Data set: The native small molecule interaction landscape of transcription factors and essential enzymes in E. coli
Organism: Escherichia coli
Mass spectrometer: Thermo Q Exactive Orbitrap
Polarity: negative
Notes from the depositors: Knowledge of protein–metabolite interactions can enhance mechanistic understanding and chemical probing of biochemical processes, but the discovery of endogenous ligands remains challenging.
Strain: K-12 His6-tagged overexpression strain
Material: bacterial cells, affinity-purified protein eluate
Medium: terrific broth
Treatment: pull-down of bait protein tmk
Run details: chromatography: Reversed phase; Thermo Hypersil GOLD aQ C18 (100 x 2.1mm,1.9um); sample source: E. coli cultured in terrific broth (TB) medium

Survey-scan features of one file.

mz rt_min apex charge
162.913 6.48 3.1e4 -
258.818 6.48 2.4e4 -
125.899 6.50 1.1e5 -
295.155 6.50 5.5e4 -
286.002 6.50 4.8e4 -
341.233 6.50 4.1e4 -
146.992 6.50 3.6e4 -
195.138 6.50 2.7e4 -
329.233 6.50 2.6e4 -
161.035 6.50 2.6e4 -
359.207 6.50 2.1e4 -
226.108 6.50 2.1e4 -
269.175 6.50 2.0e4 -
250.144 6.52 5.9e4 -
415.233 6.52 2.4e4 -
338.795 6.55 5.2e4 -
241.180 6.55 4.4e4 -
218.852 6.55 3.7e4 -
151.987 6.55 3.5e4 -
177.094 6.55 2.8e4 -
127.002 6.55 2.5e4 -
144.102 6.55 2.2e4 -
262.976 6.57 9.8e4 -
280.983 6.59 1.1e5 -
344.978 6.59 1.0e5 -
241.038 6.59 7.0e4 -
355.204 6.59 6.0e4 -
217.180 6.59 4.6e4 -
170.995 6.59 4.0e4 -
397.186 6.59 3.1e4 -
152.985 6.59 2.9e4 -
198.149 6.59 2.6e4 -
153.018 6.59 2.3e4 -
194.939 6.59 2.2e4 -
411.347 6.61 5.2e4 -
153.966 6.61 2.5e4 -
304.191 6.63 3.3e4 -
387.193 6.63 2.9e4 -
214.859 6.65 6.7e4 -
133.065 6.65 3.1e4 -
150.055 6.65 2.4e4 -
279.917 6.67 1.1e5 -
187.112 6.67 4.3e4 -
380.032 6.67 4.1e4 -
325.238 6.67 4.0e4 -
262.852 6.67 3.1e4 -
145.031 6.67 2.6e4 -
247.118 6.67 2.3e4 -
401.327 6.67 2.0e4 -
301.038 6.69 3.0e4 -
197.154 6.71 5.9e4 -
315.254 6.71 4.4e4 -
242.867 6.71 2.6e4 -
399.275 6.73 4.6e4 -
311.223 6.73 3.9e4 -
170.118 6.73 3.9e4 -
227.985 6.73 2.9e4 -
463.291 6.73 2.5e4 -
168.102 6.73 2.2e4 -
261.222 6.73 2.1e4 -
130.086 6.75 5.4e4 -
355.249 6.75 2.9e4 -
431.219 6.77 8.8e4 -
394.975 6.77 5.1e4 -
202.071 6.77 4.2e4 -
191.110 6.77 3.7e4 -
149.951 6.77 3.3e4 -
257.066 6.77 3.2e4 -
143.914 6.77 3.0e4 -
179.034 6.77 3.0e4 -
176.894 6.77 3.0e4 -
214.071 6.77 2.8e4 -
169.069 6.77 2.8e4 -
144.054 6.77 2.5e4 -
383.280 6.79 6.6e4 -
270.215 6.79 3.5e4 -
298.247 6.79 2.7e4 -
194.071 6.82 8.3e4 -
453.394 6.82 5.1e4 -
327.254 6.82 4.7e4 -
235.097 6.82 4.0e4 -
248.080 6.82 3.8e4 -
286.976 6.82 3.4e4 -
150.008 6.82 2.8e4 -
150.956 6.82 2.5e4 -
153.018 6.82 2.5e4 -
231.050 6.82 2.3e4 -
177.040 6.84 7.9e4 -
169.848 6.84 6.5e4 -
260.818 6.84 4.5e4 -
264.820 6.84 2.7e4 -
110.023 6.84 2.5e4 -
152.071 6.84 2.3e4 -
358.993 6.84 2.1e4 -
179.055 6.86 8.1e4 -
205.071 6.88 5.8e4 -
167.850 6.88 5.4e4 -
293.124 6.88 4.1e4 -
387.311 6.88 3.5e4 -
173.099 6.88 3.0e4 -
175.075 6.88 3.0e4 -
284.974 6.88 2.9e4 -
227.055 6.88 2.4e4 -
197.044 6.88 2.4e4 -
147.065 6.88 2.2e4 -
352.894 6.90 1.0e5 -
262.818 6.92 6.3e4 -
242.066 6.92 3.7e4 -
261.098 6.92 3.2e4 -
116.961 6.92 3.2e4 -
144.054 6.92 2.4e4 -
519.272 6.94 1.3e5 -
368.976 6.94 1.3e5 -
277.144 6.94 1.2e5 -
115.919 6.94 7.8e4 -
127.896 6.94 7.5e4 -
214.832 6.94 6.8e4 -
212.165 6.94 4.1e4 -
244.997 6.94 3.4e4 -
171.847 6.94 2.9e4 -
209.081 6.94 2.6e4 -
134.864 6.94 2.6e4 -
161.099 6.96 6.7e4 -
385.296 6.96 4.0e4 -
186.040 6.96 3.0e4 -
171.019 6.96 2.7e4 -
127.002 6.96 2.4e4 -
277.180 6.98 6.9e4 -
367.285 6.98 6.3e4 -
225.185 6.98 4.3e4 -
267.124 6.98 4.1e4 -
123.080 6.98 2.8e4 -
355.285 7.00 1.3e5 -
281.143 7.00 1.1e5 -
563.298 7.00 8.6e4 -
344.223 7.00 8.1e4 -
441.322 7.00 3.8e4 -
243.196 7.00 3.1e4 -
157.032 7.00 3.1e4 -
145.013 7.00 3.1e4 -
180.066 7.00 2.9e4 -
249.149 7.02 4.6e4 -
295.227 7.02 3.0e4 -
137.096 7.02 2.5e4 -
229.127 7.02 2.5e4 -
343.158 7.04 3.8e4 -
231.050 7.04 2.6e4 -
131.016 7.04 2.4e4 -
163.075 7.06 1.2e5 -
425.327 7.06 5.9e4 -
651.351 7.06 4.3e4 -
132.922 7.06 2.8e4 -
169.069 7.06 2.6e4 -
339.290 7.08 1.2e5 -
205.126 7.08 4.1e4 -
163.087 7.08 2.9e4 -
371.316 7.13 6.4e4 -
369.301 7.13 5.9e4 -
283.137 7.13 5.0e4 -
298.246 7.13 4.0e4 -
234.157 7.13 3.8e4 -
185.111 7.13 2.3e4 -
544.966 7.15 7.6e4 -
219.087 7.15 6.6e4 -
151.057 7.15 5.6e4 -
199.006 7.15 4.6e4 -
271.082 7.15 4.4e4 -
166.993 7.15 3.8e4 -
319.140 7.15 3.6e4 -
389.181 7.15 2.5e4 -
211.061 7.15 2.4e4 -
245.030 7.17 6.1e4 -
343.230 7.17 4.3e4 -
307.140 7.17 3.6e4 -
317.070 7.17 3.6e4 -
195.029 7.17 3.0e4 -
341.124 7.17 2.8e4 -
227.055 7.17 2.6e4 -
139.002 7.17 2.6e4 -
161.035 7.17 2.5e4 -
369.155 7.17 2.4e4 -
175.115 7.19 5.8e4 -
357.174 7.19 4.0e4 -
369.191 7.19 3.0e4 -
207.087 7.19 2.8e4 -
365.233 7.21 1.2e5 -
199.115 7.21 5.1e4 -
353.306 7.21 3.8e4 -
257.212 7.21 3.3e4 -
125.096 7.23 3.8e4 -
169.122 7.23 3.1e4 -
118.040 7.23 2.8e4 -
411.038 7.25 8.2e4 -
219.142 7.25 5.2e4 -
173.099 7.25 4.7e4 -
187.115 7.25 4.5e4 -
413.217 7.25 4.4e4 -
226.006 7.25 4.1e4 -
673.419 7.27 1.1e5 1
349.130 7.27 9.6e4 -
